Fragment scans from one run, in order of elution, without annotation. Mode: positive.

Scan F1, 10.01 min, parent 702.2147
1. 184.072/100
2. 223.063/23
3. 225.042/10
4. 281.053/12
5. 285.008/21
6. 299.060/40
7. 355.069/62
8. 356.068/25
9. 357.066/13
10. 359.031/26
11. 360.031/10
12. 371.102/17
13. 429.086/18
14. 601.518/15

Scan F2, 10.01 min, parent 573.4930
1. 571.459/6
2. 573.498/100

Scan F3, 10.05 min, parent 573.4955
1. 573.497/100

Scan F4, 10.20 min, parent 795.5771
1. 100.075/6
2. 146.981/15
3. 164.007/6
4. 184.073/100
5. 185.075/5
6. 599.500/7
7. 623.502/14
8. 629.554/5
9. 630.549/6
10. 747.491/15
11. 784.582/10
12. 785.592/8
13. 792.547/8
14. 793.555/9

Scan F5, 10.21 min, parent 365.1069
1. 82.068/9
2. 86.097/5
3. 124.999/22
4. 184.073/100
5. 208.206/66
6. 209.210/16
7. 236.234/6
8. 340.360/5
9. 365.105/37

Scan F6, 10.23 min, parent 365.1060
1. 86.097/8
2. 125.000/8
3. 184.073/100
4. 185.080/4
5. 208.206/63
6. 209.211/14
7. 340.358/4
8. 365.107/35

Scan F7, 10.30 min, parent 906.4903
1. 305.981/100
2. 306.981/18
3. 307.985/5
4. 906.494/52

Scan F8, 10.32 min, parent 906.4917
1. 303.988/5
2. 305.980/100
3. 306.982/17
4. 307.982/6
5. 601.519/4
6. 906.495/50

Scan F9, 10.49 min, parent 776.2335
1. 184.072/75
2. 223.062/35
3. 285.009/25
4. 297.084/14
5. 299.060/48
6. 355.069/100
7. 356.070/31
8. 357.070/15
9. 359.028/41
10. 360.028/13
11. 371.101/31
12. 429.087/19
13. 631.558/22
14. 632.564/14

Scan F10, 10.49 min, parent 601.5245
1. 599.508/5
2. 601.529/100

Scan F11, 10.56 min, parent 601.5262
1. 557.503/6
2. 601.528/100

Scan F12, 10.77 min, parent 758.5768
1. 86.060/6
2. 184.073/100
3. 185.076/9
4. 573.487/11
5. 574.491/6
6. 617.552/17
7. 618.555/6
8. 758.566/9

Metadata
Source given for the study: food metagenome
Instrument: maXis
This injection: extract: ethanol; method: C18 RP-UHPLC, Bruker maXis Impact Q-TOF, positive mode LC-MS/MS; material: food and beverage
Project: Global Foodomics dataset 3500
Tags: food
